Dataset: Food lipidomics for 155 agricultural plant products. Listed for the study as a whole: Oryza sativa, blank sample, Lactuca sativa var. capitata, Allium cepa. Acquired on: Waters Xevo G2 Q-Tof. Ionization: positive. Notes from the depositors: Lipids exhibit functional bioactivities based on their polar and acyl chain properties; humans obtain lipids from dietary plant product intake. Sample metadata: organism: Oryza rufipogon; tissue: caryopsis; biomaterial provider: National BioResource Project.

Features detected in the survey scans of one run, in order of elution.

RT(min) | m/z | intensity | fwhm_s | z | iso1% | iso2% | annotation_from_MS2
0.07 | 211.1361 | 2.0e3 | 2 | - | - | - |
0.24 | 365.1030 | 3.7e3 | 3 | - | - | - |
0.25 | 579.1483 | 3.7e3 | 8 | - | - | - |
0.25 | 211.1327 | 2.7e3 | 28 | - | - | - |
0.25 | 267.1199 | 2.6e3 | 5 | - | - | - |
0.26 | 195.1223 | 5.3e3 | 2 | - | - | - |
0.26 | 301.1421 | 3.9e3 | 4 | - | - | - |
0.26 | 279.1587 | 3.7e3 | 7 | 1 | 13 | - |
0.26 | 251.1260 | 2.0e3 | 4 | - | - | - |
0.26 | 253.1399 | 2.0e3 | 4 | - | - | - |
0.26 | 269.2468 | 2.0e3 | 4 | - | - | - |
0.27 | 118.0864 | 3.1e4 | 5 | 1 | 7 | - |
0.27 | 151.0966 | 9.2e3 | 5 | 1 | 13 | 8 |
0.27 | 311.0492 | 6.4e3 | 6 | - | - | - |
0.27 | 173.0785 | 6.1e3 | 3 | - | - | - |
0.27 | 129.0530 | 5.4e3 | 4 | - | - | - |
0.27 | 225.1105 | 2.5e3 | 6 | 1 | 23 | - |
0.27 | 215.1266 | 1.9e3 | 4 | - | - | - |
0.28 | 157.0836 | 1.1e4 | 3 | - | - | - |
0.28 | 130.1593 | 3.8e3 | 4 | - | - | - |
0.28 | 170.0808 | 2.3e3 | 4 | - | - | - |
0.29 | 267.0621 | 9.3e3 | 4 | - | - | - |
0.29 | 365.1067 | 3.1e3 | 4 | - | - | - |
0.29 | 135.1016 | 2.8e3 | 5 | - | - | - |
0.30 | 136.0621 | 6.5e3 | 6 | 1 | 10 | - |
0.30 | 268.1035 | 3.7e3 | 4 | - | - | - |
0.30 | 193.1444 | 2.5e3 | 5 | - | - | - |
0.32 | 197.1155 | 3.0e3 | 6 | - | - | - |
0.34 | 155.1070 | 2.0e3 | 16 | - | - | - |
0.35 | 245.0805 | 9.3e4 | 7 | 1 | 17 | 2 | C14H13O4+
0.36 | 163.1328 | 3.0e3 | 5 | - | - | - |
0.36 | 171.1486 | 4.3e3 | 7 | - | - | - |
0.41 | 351.2168 | 6.0e3 | 4 | 1 | 20 | - |
0.42 | 205.1436 | 6.0e3 | 5 | - | - | - |
0.44 | 351.2150 | 6.1e3 | 6 | 1 | 20 | - |
0.45 | 228.1958 | 6.7e3 | 7 | - | - | - |
0.47 | 227.1249 | 2.6e3 | 3 | 1 | 22 | - |
0.58 | 144.9829 | 3.6e3 | 48 | 1 | 7 | - |
0.65 | 279.1564 | 2.9e3 | 2 | - | - | - |
0.68 | 146.9808 | 2.4e3 | 28 | - | - | - |
0.75 | 211.1336 | 2.5e3 | 20 | - | - | - |
0.83 | 149.0253 | 1.9e3 | 3 | - | - | - |
0.90 | 147.9315 | 2.2e3 | 36 | - | - | - |
0.90 | 211.1347 | 2.0e3 | 5 | - | - | - |
0.93 | 228.1971 | 2.1e3 | 33 | - | - | - |
0.97 | 211.1310 | 2.3e3 | 4 | - | - | - |
1.03 | 211.1343 | 2.2e3 | 3 | - | - | - |
1.08 | 227.1283 | 3.2e3 | 35 | - | - | - |
1.22 | 316.2853 | 4.4e3 | 7 | - | - | - |
1.29 | 298.2742 | 6.2e3 | 6 | 1 | 19 | - |
1.29 | 267.1692 | 4.4e3 | 5 | 1 | 11 | - |
1.31 | 279.1596 | 1.2e4 | 7 | 1 | 19 | 5 | C16H23O4+
1.32 | 149.0243 | 8.2e3 | 7 | 1 | 6 | - |
1.32 | 205.0871 | 4.5e3 | 7 | 1 | 17 | - |
1.37 | 468.3076 | 9.3e4 | 6 | 1 | 26 | 5 | LPC 14:0, C22H46NO7P [M+H]+
1.37 | 490.2910 | 2.0e3 | 4 | - | - | - |
1.40 | 518.3245 | 7.7e3 | 6 | 1 | 29 | - |
1.41 | 426.2626 | 3.8e3 | 4 | - | - | - |
1.46 | 277.2166 | 4.2e3 | 10 | - | - | - |
1.51 | 279.2320 | 2.2e4 | 6 | 1 | 21 | - |
1.51 | 318.3000 | 1.8e4 | 5 | 1 | 18 | - |
1.52 | 295.2273 | 1.1e4 | 11 | 1 | 23 | - |
1.52 | 319.2236 | 3.9e3 | 6 | - | - | - |
1.56 | 482.3305 | 3.4e3 | 6 | - | - | - |
1.57 | 696.4168 | 2.3e3 | 6 | 1 | 31 | - |
1.57 | 281.2460 | 3.7e3 | 7 | 1 | 19 | - |
1.57 | 487.2864 | 3.0e3 | 6 | - | - | - |
1.60 | 227.1263 | 3.0e3 | 9 | - | - | - |
1.60 | 299.2573 | 2.0e3 | 5 | 1 | 22 | - |
1.67 | 696.4162 | 1.2e4 | 4 | 1 | 29 | - |
1.67 | 701.3708 | 1.1e4 | 5 | 1 | 43 | 8 |
1.69 | 520.3390 | 4.5e5 | 5 | 1 | 29 | 6 | LPC 18:2, C26H50NO7P [M+H]+
1.69 | 542.3215 | 1.2e4 | 5 | - | - | - |
1.69 | 558.2949 | 2.5e3 | 6 | - | - | - |
1.71 | 1039.6615 | 2.5e3 | 4 | - | - | - |
1.71 | 302.3059 | 5.6e3 | 5 | 1 | 24 | - |
1.75 | 478.2926 | 2.4e4 | 5 | 1 | 31 | 4 | LPE 18:2, C23H44NO7P [M+H]+
1.75 | 500.2755 | 2.2e3 | 6 | - | - | - |
1.77 | 279.2318 | 1.6e4 | 7 | 1 | 20 | - |
1.77 | 289.2355 | 2.1e3 | 7 | - | - | - |
1.77 | 183.1023 | 2.1e3 | 70 | - | - | - |
1.80 | 297.2420 | 2.0e4 | 6 | 1 | 18 | - |
1.80 | 319.2249 | 4.5e3 | 6 | - | - | - |
1.80 | 335.1957 | 2.0e3 | 6 | - | - | - |
1.82 | 314.2662 | 2.2e3 | 8 | - | - | - |
1.86 | 504.3231 | 1.2e4 | 5 | 1 | 34 | - |
1.87 | 677.3705 | 6.4e3 | 3 | - | - | - |
1.88 | 672.4140 | 6.6e3 | 6 | 1 | 34 | - |
1.90 | 496.3385 | 7.5e5 | 4 | 1 | 27 | 5 | C24H51NO7P+
1.90 | 518.3208 | 1.6e4 | 4 | 1 | 26 | - |
1.90 | 991.6702 | 1.5e4 | 4 | - | - | - | C48H101N2O14P2+
1.90 | 554.3899 | 2.5e3 | 3 | - | - | - |
1.94 | 534.3619 | 1.1e4 | 9 | 1 | 37 | - |
1.94 | 539.3185 | 8.5e3 | 6 | 1 | 20 | - |
1.94 | 555.2918 | 2.8e3 | 6 | - | - | - |
1.94 | 355.2845 | 2.7e3 | 8 | - | - | - |
1.94 | 949.6156 | 1.9e3 | 4 | - | - | - |
1.94 | 311.2934 | 1.9e3 | 26 | - | - | - |
1.96 | 454.2923 | 2.9e4 | 4 | 1 | 20 | - | LPE 16:0, C21H44NO7P [M+H]+
1.96 | 476.2739 | 2.9e3 | 8 | - | - | - |
1.96 | 907.5742 | 2.1e3 | 3 | - | - | - |
1.98 | 227.1286 | 2.7e3 | 40 | - | - | - |
2.01 | 703.3831 | 3.1e3 | 3 | 1 | 33 | - |
2.02 | 522.3542 | 1.4e5 | 4 | 1 | 29 | 6 | LPC 18:1, C26H52NO7P [M+H]+
2.02 | 544.3362 | 4.2e3 | 4 | - | - | - |
2.02 | 303.2494 | 2.1e3 | 4 | - | - | - |
2.04 | 325.2357 | 3.6e3 | 4 | - | - | - |
2.09 | 1007.6443 | 5.8e3 | 5 | - | - | - |
2.09 | 531.2929 | 5.7e3 | 5 | - | - | - |
2.09 | 480.3084 | 3.8e3 | 4 | - | - | - |
2.09 | 281.2457 | 3.4e3 | 5 | - | - | - |
2.11 | 510.3632 | 5.3e4 | 5 | 1 | 28 | 7 |
2.11 | 515.3189 | 2.2e4 | 5 | - | - | - |
2.12 | 170.1262 | 2.1e3 | 10 | - | - | - |
2.14 | 336.3255 | 1.4e4 | 6 | 1 | 16 | - |
2.14 | 324.2884 | 6.7e3 | 4 | - | - | - |
2.16 | 228.1958 | 6.2e3 | 8 | - | - | - |
2.16 | 353.3258 | 2.4e3 | 4 | - | - | - |
2.18 | 566.3805 | 5.5e5 | 5 | 1 | 31 | 7 |
2.18 | 588.3613 | 1.2e4 | 4 | - | - | - |
2.18 | 604.3390 | 3.6e3 | 3 | - | - | - |
2.21 | 352.3205 | 1.2e4 | 7 | 1 | 20 | - |
2.21 | 147.9310 | 2.0e3 | 32 | - | - | - |
2.26 | 541.3329 | 2.3e3 | 6 | 1 | 26 | - |
2.26 | 536.3785 | 2.1e3 | 8 | - | - | - |
2.30 | 227.1252 | 2.5e3 | 3 | - | - | - |
2.34 | 372.3102 | 3.6e4 | 4 | 1 | 26 | - |
2.34 | 377.2652 | 3.2e4 | 5 | 1 | 28 | 4 |
2.34 | 355.2833 | 2.9e4 | 4 | 1 | 19 | 3 |
2.34 | 263.2363 | 1.4e4 | 4 | - | - | - |
2.34 | 337.2723 | 7.9e3 | 4 | 1 | 21 | - |
2.34 | 356.2850 | 7.4e3 | 6 | 1 | 13 | - |
2.34 | 245.2256 | 3.1e3 | 6 | - | - | - |
2.36 | 393.2384 | 5.6e3 | 6 | - | - | - |
2.38 | 352.3218 | 2.2e3 | 5 | - | - | - |
2.41 | 524.3700 | 4.6e4 | 5 | 1 | 32 | 5 | LPC 18:0, C26H54NO7P [M+H]+
2.43 | 256.2631 | 1.5e4 | 4 | - | - | - |
2.48 | 326.3057 | 2.0e3 | 4 | - | - | - |
2.50 | 336.3286 | 2.0e3 | 3 | - | - | - |
2.51 | 354.3361 | 5.9e3 | 3 | 1 | 25 | - |
2.54 | 282.2797 | 1.3e4 | 5 | 1 | 30 | - |
2.55 | 353.2655 | 2.2e4 | 4 | 1 | 19 | 3 |
2.55 | 282.2783 | 2.1e4 | 5 | 1 | 18 | - |
2.55 | 331.2825 | 1.5e4 | 4 | 1 | 23 | - |
2.55 | 348.3094 | 4.1e3 | 5 | - | - | - |
2.55 | 313.2728 | 3.7e3 | 5 | 1 | 24 | - |
2.55 | 369.2380 | 2.2e3 | 5 | - | - | - |
2.58 | 683.5351 | 4.8e3 | 4 | - | - | - |
2.58 | 279.1585 | 3.4e3 | 51 | - | - | - |
2.58 | 332.2840 | 3.1e3 | 4 | - | - | - |
2.58 | 337.3001 | 2.3e3 | 5 | - | - | - |
2.58 | 211.1286 | 2.0e3 | 6 | - | - | - |
2.58 | 336.3225 | 2.0e3 | 5 | - | - | - |
2.60 | 543.3492 | 3.1e3 | 4 | - | - | - |
2.60 | 538.3919 | 4.1e3 | 4 | 1 | 32 | - |
2.60 | 597.5174 | 2.0e3 | 3 | - | - | - |
2.66 | 357.2990 | 1.0e4 | 4 | 1 | 31 | 8 |
2.66 | 374.3252 | 6.5e3 | 4 | 1 | 29 | 5 |
2.66 | 339.2883 | 2.8e3 | 4 | - | - | - |
2.68 | 379.2807 | 1.4e4 | 4 | 1 | 25 | - |
2.68 | 395.2549 | 2.7e3 | 4 | - | - | - |
2.74 | 188.9573 | 2.6e3 | 5 | - | - | - |
2.75 | 190.9574 | 1.9e3 | 6 | - | - | - |
2.75 | 298.2732 | 7.1e3 | 4 | - | - | - |
2.75 | 147.9315 | 3.2e3 | 13 | - | - | - |
2.76 | 149.9311 | 2.5e3 | 14 | - | - | - |
2.78 | 228.1957 | 5.8e4 | 3 | 1 | 13 | 2 |
2.78 | 444.3786 | 1.3e4 | 4 | 1 | 25 | - |
2.78 | 173.1319 | 9.9e3 | 3 | 1 | 10 | - |
2.78 | 408.3068 | 9.5e3 | 3 | 1 | 25 | - |
2.78 | 244.1911 | 8.3e3 | 3 | 1 | 10 | - |
2.78 | 209.1541 | 7.1e3 | 3 | - | - | - |
2.78 | 270.2421 | 4.9e3 | 4 | - | - | - |
2.78 | 163.1479 | 4.0e3 | 4 | - | - | - |
2.78 | 211.1695 | 3.5e3 | 3 | - | - | - |
2.78 | 191.1431 | 3.4e3 | 3 | - | - | - |
2.78 | 198.1858 | 2.4e3 | 3 | - | - | - |
2.78 | 175.1472 | 2.2e3 | 4 | - | - | - |
2.79 | 424.2817 | 2.8e3 | 3 | - | - | - |
2.79 | 193.1609 | 2.7e3 | 4 | - | - | - |
2.80 | 226.1785 | 3.1e3 | 4 | - | - | - |
2.80 | 209.1797 | 2.3e3 | 4 | - | - | - |
2.84 | 169.0874 | 2.2e3 | 7 | 1 | 15 | - |
2.84 | 384.3456 | 2.9e3 | 10 | - | - | - |
2.87 | 391.2823 | 2.3e3 | 10 | - | - | - |
2.92 | 228.1958 | 3.4e4 | 4 | 1 | 14 | - |
2.92 | 244.1905 | 1.5e4 | 4 | - | - | - |
2.92 | 771.6425 | 6.4e3 | 3 | - | - | - |
2.92 | 173.1331 | 4.1e3 | 3 | - | - | - |
2.92 | 209.1553 | 4.1e3 | 4 | - | - | - |
2.92 | 211.1699 | 2.5e3 | 3 | - | - | - |
2.92 | 424.2827 | 2.2e3 | 2 | - | - | - |
2.92 | 417.3652 | 2.2e3 | 4 | - | - | - |
2.92 | 183.1047 | 1.9e3 | 4 | - | - | - |
2.94 | 284.2941 | 3.6e4 | 4 | 1 | 24 | - |
2.94 | 408.3052 | 5.0e3 | 5 | - | - | - |
2.94 | 444.3795 | 3.8e3 | 4 | - | - | - |
2.94 | 198.1829 | 2.6e3 | 5 | - | - | - |
2.94 | 163.1462 | 2.0e3 | 3 | - | - | - |
2.94 | 227.1695 | 1.9e3 | 4 | - | - | - |
2.98 | 227.1281 | 2.8e3 | 118 | - | - | - |
3.01 | 169.0864 | 2.5e3 | 51 | - | - | - |
3.01 | 149.9305 | 2.5e3 | 18 | - | - | - |
3.02 | 310.3103 | 4.2e3 | 3 | 1 | 30 | - |
3.02 | 418.3527 | 2.5e3 | 3 | - | - | - |
3.04 | 229.1794 | 2.0e3 | 4 | 1 | 26 | - |
3.05 | 376.3425 | 2.1e3 | 2 | - | - | - |
3.06 | 359.3153 | 3.8e3 | 3 | 1 | 19 | - |
3.06 | 211.1331 | 2.1e3 | 31 | - | - | - |
3.06 | 381.2961 | 5.5e3 | 3 | 1 | 32 | - |
3.08 | 228.1968 | 2.3e3 | 46 | - | - | - |
3.11 | 426.3074 | 2.1e3 | 4 | 1 | 17 | - |
3.12 | 425.3094 | 6.0e3 | 6 | - | - | - |
3.15 | 336.3276 | 4.7e3 | 3 | - | - | - |
3.17 | 211.1314 | 2.0e3 | 8 | - | - | - |
3.18 | 167.0342 | 3.1e3 | 7 | 1 | 17 | - |
3.19 | 415.3601 | 2.0e3 | 4 | - | - | - |
3.20 | 422.3274 | 2.1e3 | 10 | - | - | - |
3.21 | 391.2831 | 1.4e5 | 8 | 1 | 27 | 4 |
3.21 | 149.0237 | 1.1e4 | 8 | 1 | 9 | - |
3.21 | 413.2649 | 1.1e4 | 9 | 1 | 24 | 5 |
3.21 | 279.1591 | 8.3e3 | 10 | 1 | 22 | - |
3.21 | 798.5832 | 6.2e3 | 6 | 1 | 47 | - |
3.21 | 449.3395 | 3.6e3 | 7 | 1 | 42 | - |
3.21 | 261.1499 | 2.6e3 | 8 | - | - | - |
3.23 | 429.2392 | 4.5e3 | 8 | 1 | 27 | 7 |
3.23 | 803.5412 | 3.0e3 | 6 | 1 | 43 | 22 |
3.25 | 427.3555 | 3.3e3 | 4 | 1 | 26 | - |
3.27 | 371.3143 | 9.6e3 | 7 | 1 | 27 | 4 |
3.27 | 597.4154 | 2.0e3 | 4 | 1 | 29 | - |
3.34 | 503.2089 | 2.3e3 | 4 | 1 | 34 | - |
3.35 | 429.3716 | 4.5e3 | 3 | 1 | 27 | - |
3.35 | 505.2060 | 3.0e3 | 3 | - | - | - |
3.36 | 383.3650 | 2.7e3 | 4 | - | - | - |
3.37 | 585.4114 | 6.6e3 | 4 | 1 | 28 | - |
3.37 | 580.4563 | 6.4e3 | 3 | 1 | 40 | 8 |
3.42 | 597.4120 | 2.9e3 | 5 | - | - | - |
3.44 | 338.3413 | 2.5e5 | 5 | 1 | 26 | - |
3.44 | 675.6742 | 6.4e4 | 5 | - | - | - |
3.44 | 369.3846 | 3.1e3 | 5 | - | - | - |
3.47 | 360.3243 | 5.0e3 | 11 | - | - | - |
3.49 | 594.4718 | 1.7e4 | 6 | 1 | 44 | - | C35H64NO6+
3.49 | 599.4271 | 9.9e3 | 7 | 1 | 42 | - |
3.49 | 397.3821 | 7.0e3 | 6 | - | - | - |
3.55 | 419.3151 | 3.7e4 | 11 | 1 | 30 | 6 |
3.55 | 409.3082 | 8.5e3 | 7 | - | - | - |
3.55 | 517.2225 | 6.3e3 | 5 | - | - | - |
3.57 | 410.3168 | 2.7e4 | 6 | 1 | 32 | - |
3.59 | 441.2972 | 2.4e3 | 11 | 1 | 31 | - |
3.62 | 399.3451 | 9.7e3 | 11 | 1 | 26 | 4 |
3.64 | 416.3693 | 2.3e3 | 10 | 1 | 38 | - |
3.70 | 579.4991 | 5.7e3 | 3 | - | - | - |
3.70 | 608.4625 | 3.7e3 | 5 | 1 | 33 | - |
3.71 | 433.3293 | 3.0e3 | 9 | - | - | - |
3.73 | 566.4140 | 4.0e3 | 3 | 1 | 20 | - |
3.75 | 439.3909 | 2.7e3 | 3 | 1 | 38 | - |
3.76 | 716.5224 | 3.7e3 | 4 | 1 | 47 | 11 |
3.78 | 633.4503 | 5.2e3 | 4 | 1 | 41 | - |
3.80 | 431.3521 | 4.1e3 | 4 | 1 | 25 | - |
3.81 | 340.3564 | 5.7e3 | 5 | - | - | - |
3.81 | 961.5780 | 3.4e3 | 2 | - | - | - |
3.81 | 957.6286 | 2.5e3 | 2 | - | - | - |
3.82 | 366.3707 | 4.2e3 | 3 | - | - | - |
3.82 | 742.5354 | 3.3e3 | 7 | 1 | 42 | - |
3.82 | 228.1980 | 2.0e3 | 12 | - | - | - |
3.84 | 852.5578 | 3.5e4 | 6 | 1 | 52 | - | PI 34:2, C43H79O13P [M+NH4]+
3.84 | 429.3724 | 2.4e4 | 5 | 1 | 33 | - |
3.84 | 780.5533 | 1.9e4 | 5 | 1 | 48 | - | PC 36:5, C44H78NO8P [M+H]+
3.84 | 835.5302 | 8.0e3 | 6 | 1 | 58 | - |
3.84 | 857.5143 | 5.2e3 | 5 | 1 | 57 | - |
3.84 | 575.5059 | 3.8e3 | 7 | - | - | - |
3.87 | 730.5369 | 4.4e4 | 6 | 1 | 47 | 10 | PC 32:2, C40H76NO8P [M+H]+
3.87 | 279.1597 | 3.7e3 | 38 | - | - | - |
3.92 | 427.3774 | 3.4e4 | 6 | 1 | 30 | - |
3.92 | 444.4037 | 1.5e4 | 6 | 1 | 28 | - | C26H54NO4+
3.92 | 188.9588 | 1.9e3 | 79 | - | - | - |
3.94 | 764.5424 | 1.2e4 | 5 | 1 | 43 | - | PG 34:2, C40H75O10P [M+NH4]+
3.94 | 447.3444 | 3.0e3 | 9 | - | - | - |
3.94 | 769.4982 | 2.5e3 | 4 | - | - | - |
3.94 | 485.4282 | 2.4e3 | 7 | - | - | - |
3.94 | 594.5104 | 1.9e3 | 5 | - | - | - |
3.96 | 688.4945 | 3.3e3 | 5 | - | - | - |
3.96 | 591.4977 | 2.1e3 | 9 | - | - | - |
3.99 | 673.5034 | 3.0e3 | 5 | - | - | - |
4.00 | 756.5520 | 1.6e4 | 6 | 1 | 51 | 10 | PC 34:3, C42H78NO8P [M+H]+
4.00 | 723.5173 | 6.2e3 | 4 | 1 | 48 | - |
4.02 | 958.6426 | 1.5e4 | 5 | 1 | 60 | 18 |
4.02 | 963.6007 | 9.4e3 | 4 | 1 | 56 | 14 |
4.05 | 782.5680 | 3.0e5 | 5 | 1 | 49 | 14 |
4.05 | 706.5373 | 8.5e3 | 6 | 1 | 55 | - |
4.05 | 804.5489 | 7.1e3 | 7 | 1 | 40 | - |
4.05 | 837.5481 | 2.8e3 | 4 | - | - | - |
4.06 | 854.5755 | 9.1e3 | 4 | 1 | 43 | - |
4.06 | 577.5163 | 1.9e3 | 4 | - | - | - |
4.07 | 859.5325 | 2.2e3 | 4 | - | - | - |
4.10 | 732.5512 | 4.8e4 | 5 | 1 | 46 | 12 |
4.13 | 740.5203 | 3.0e4 | 4 | 1 | 45 | 14 | PE 36:4, C41H74NO8P [M+H]+
4.13 | 762.4994 | 3.8e3 | 8 | 1 | 57 | - |
4.13 | 794.5625 | 2.3e3 | 7 | - | - | - |
4.15 | 787.5748 | 4.4e3 | 7 | 1 | 25 | - |
4.15 | 650.5317 | 3.9e3 | 9 | 1 | 45 | - |
4.15 | 766.5613 | 3.1e3 | 10 | - | - | - |
4.20 | 934.6399 | 2.8e4 | 5 | 1 | 51 | - |
4.20 | 940.5973 | 8.1e3 | 5 | - | - | - |
4.20 | 955.5659 | 3.5e3 | 5 | - | - | - |
4.23 | 758.5644 | 4.1e5 | 7 | 1 | 48 | 13 |
4.23 | 780.5455 | 1.1e4 | 6 | 1 | 45 | - |
4.23 | 399.3614 | 1.0e4 | 4 | 1 | 32 | - |
4.23 | 560.5016 | 8.7e3 | 5 | 1 | 32 | - |
4.23 | 580.5274 | 5.4e3 | 5 | - | - | - |
4.23 | 816.6137 | 4.6e3 | 5 | - | - | - |
4.26 | 416.3625 | 7.1e3 | 5 | 1 | 21 | - |
4.26 | 965.6133 | 2.8e3 | 4 | - | - | - |
4.26 | 720.5607 | 2.4e3 | 3 | - | - | - |
4.27 | 960.6534 | 5.9e3 | 5 | 1 | 47 | - |
4.28 | 411.3618 | 5.7e3 | 5 | - | - | - |
4.31 | 784.5806 | 6.1e5 | 7 | 1 | 48 | 14 |
4.31 | 716.5187 | 6.0e4 | 6 | 1 | 42 | - | PE 34:2, C39H74NO8P [M+H]+
4.31 | 806.5634 | 1.1e4 | 7 | - | - | - |
4.31 | 842.6333 | 7.4e3 | 6 | - | - | - |
4.33 | 796.5905 | 1.2e4 | 6 | 1 | 41 | 15 |
4.37 | 626.5333 | 3.4e3 | 10 | - | - | - |
4.37 | 652.5483 | 2.5e3 | 10 | 1 | 37 | - |
4.39 | 742.5357 | 2.9e4 | 7 | 1 | 44 | 9 | PE 36:3, C41H76NO8P [M+H]+
4.42 | 734.5656 | 1.8e4 | 6 | 1 | 50 | - |
4.44 | 772.5897 | 4.4e4 | 8 | - | - | - |
4.44 | 777.5447 | 1.3e4 | 8 | 1 | 44 | 7 |
4.44 | 936.6570 | 1.1e4 | 5 | - | - | - |
4.50 | 760.5819 | 5.2e5 | 7 | 1 | 47 | 13 | C42H82NO8P [M+H]+
4.50 | 782.5639 | 1.4e4 | 7 | 1 | 45 | - | C42H82NNaO8P+
4.50 | 818.6363 | 5.2e3 | 7 | - | - | - |
4.50 | 562.5194 | 3.9e3 | 8 | - | - | - |
4.52 | 798.5378 | 2.7e3 | 7 | - | - | - |
4.52 | 444.4131 | 2.2e3 | 7 | - | - | - |
4.56 | 758.5706 | 2.3e3 | 13 | - | - | - |
4.58 | 786.5976 | 3.9e5 | 7 | 1 | 49 | 14 | PC 36:2, C44H84NO8P [M+H]+
4.58 | 808.5768 | 1.0e4 | 7 | 1 | 47 | - |
4.58 | 962.6734 | 7.0e3 | 6 | 1 | 54 | 20 |
4.58 | 967.6295 | 3.2e3 | 7 | - | - | - |
4.58 | 824.5544 | 2.2e3 | 11 | - | - | - |
4.58 | 740.5117 | 2.0e3 | 6 | - | - | - |
4.60 | 718.5352 | 1.9e4 | 5 | 1 | 48 | - | PE 34:1, C39H76NO8P [M+H]+
4.60 | 564.5355 | 3.6e3 | 5 | - | - | - |
4.62 | 798.6058 | 3.0e3 | 7 | 1 | 56 | - |
4.66 | 748.5908 | 1.3e4 | 8 | 1 | 45 | 13 |
4.66 | 753.5479 | 5.1e3 | 5 | 1 | 45 | - |
4.68 | 770.6109 | 3.3e4 | 5 | 1 | 51 | 14 | C44H84NO9+
4.68 | 744.5518 | 1.1e4 | 6 | 1 | 43 | - |
4.68 | 792.5914 | 7.8e3 | 9 | 1 | 48 | - |
4.70 | 812.6143 | 2.9e3 | 7 | - | - | - |
4.72 | 632.5238 | 2.7e4 | 5 | 1 | 37 | - | C39H66O5 [M+NH4]+
4.72 | 779.5616 | 2.8e3 | 8 | 1 | 46 | - |
4.74 | 774.6038 | 6.5e3 | 5 | 1 | 45 | 24 |
4.77 | 582.5078 | 2.7e4 | 7 | 1 | 43 | 10 |
4.77 | 603.4392 | 2.8e3 | 5 | - | - | - |
4.79 | 587.4627 | 4.9e3 | 6 | 1 | 36 | - |
4.81 | 561.4857 | 5.2e3 | 4 | - | - | - |
4.82 | 279.1592 | 2.6e3 | 96 | - | - | - |
4.82 | 227.1316 | 2.1e3 | 13 | - | - | - |
4.82 | 228.1972 | 2.1e3 | 39 | - | - | - |
4.84 | 537.5342 | 7.1e4 | 5 | 1 | 41 | 7 |
4.84 | 595.5857 | 5.3e3 | 4 | 1 | 47 | - |
4.84 | 772.6222 | 2.5e3 | 7 | 1 | 48 | - |
4.84 | 559.5108 | 2.2e3 | 5 | - | - | - |
4.84 | 547.4692 | 1.9e3 | 5 | 1 | 45 | - |
4.85 | 762.5924 | 2.2e3 | 5 | 1 | 43 | - |
4.92 | 409.3813 | 1.9e4 | 6 | 1 | 32 | 5 |
4.95 | 608.5230 | 2.1e4 | 7 | 1 | 22 | - |
4.95 | 788.6124 | 2.0e4 | 8 | 1 | 45 | 13 | PC 36:1, C44H86NO8P [M+H]+
4.95 | 613.4789 | 3.0e3 | 6 | 1 | 41 | - |
4.95 | 227.1287 | 2.1e3 | 17 | - | - | - |
4.97 | 816.6545 | 1.0e4 | 5 | 1 | 52 | - |
4.97 | 838.6421 | 2.3e3 | 10 | 1 | 47 | - |
5.00 | 634.5394 | 2.3e5 | 10 | 1 | 44 | 11 |
5.00 | 655.4685 | 1.0e4 | 7 | 1 | 52 | 20 |
5.00 | 675.5647 | 6.6e3 | 8 | 1 | 57 | 23 |
5.00 | 648.5551 | 4.2e3 | 10 | 1 | 56 | 12 |
5.02 | 639.4947 | 2.2e4 | 10 | 1 | 44 | 9 |
5.05 | 558.5077 | 2.1e3 | 10 | - | - | - |
5.07 | 617.5103 | 6.7e3 | 8 | 1 | 30 | 7 |
5.07 | 1154.8386 | 5.1e3 | 5 | - | - | - |
5.09 | 383.3672 | 2.5e4 | 7 | 1 | 36 | - |
5.09 | 776.6258 | 5.4e3 | 4 | 1 | 31 | - |
5.09 | 608.5578 | 3.9e3 | 7 | - | - | - |
5.09 | 537.4860 | 3.1e3 | 6 | - | - | - |
5.09 | 600.5059 | 2.0e3 | 6 | 1 | 26 | - |
5.11 | 584.5240 | 1.0e4 | 9 | 1 | 38 | - |
5.11 | 1193.8701 | 8.6e3 | 5 | 1 | 88 | 26 |
5.11 | 203.1804 | 1.9e3 | 6 | - | - | - |
5.13 | 423.3977 | 4.2e4 | 6 | 1 | 34 | 5 |
5.13 | 410.3915 | 2.0e3 | 4 | - | - | - |
5.15 | 409.3819 | 7.4e3 | 7 | - | - | - |
5.15 | 798.6401 | 4.6e3 | 4 | - | - | - |
5.24 | 615.4945 | 2.4e4 | 9 | 1 | 43 | 7 |
5.24 | 680.4781 | 2.0e4 | 7 | 1 | 46 | - | C42H67NO4P+
5.24 | 663.4516 | 1.8e4 | 6 | 1 | 44 | - |
5.24 | 631.4688 | 1.1e4 | 7 | 1 | 46 | 13 |
5.24 | 651.5669 | 8.1e3 | 14 | 1 | 53 | - |
5.24 | 721.5087 | 3.8e3 | 7 | 1 | 60 | 15 |
5.24 | 579.4397 | 3.0e3 | 7 | - | - | - |
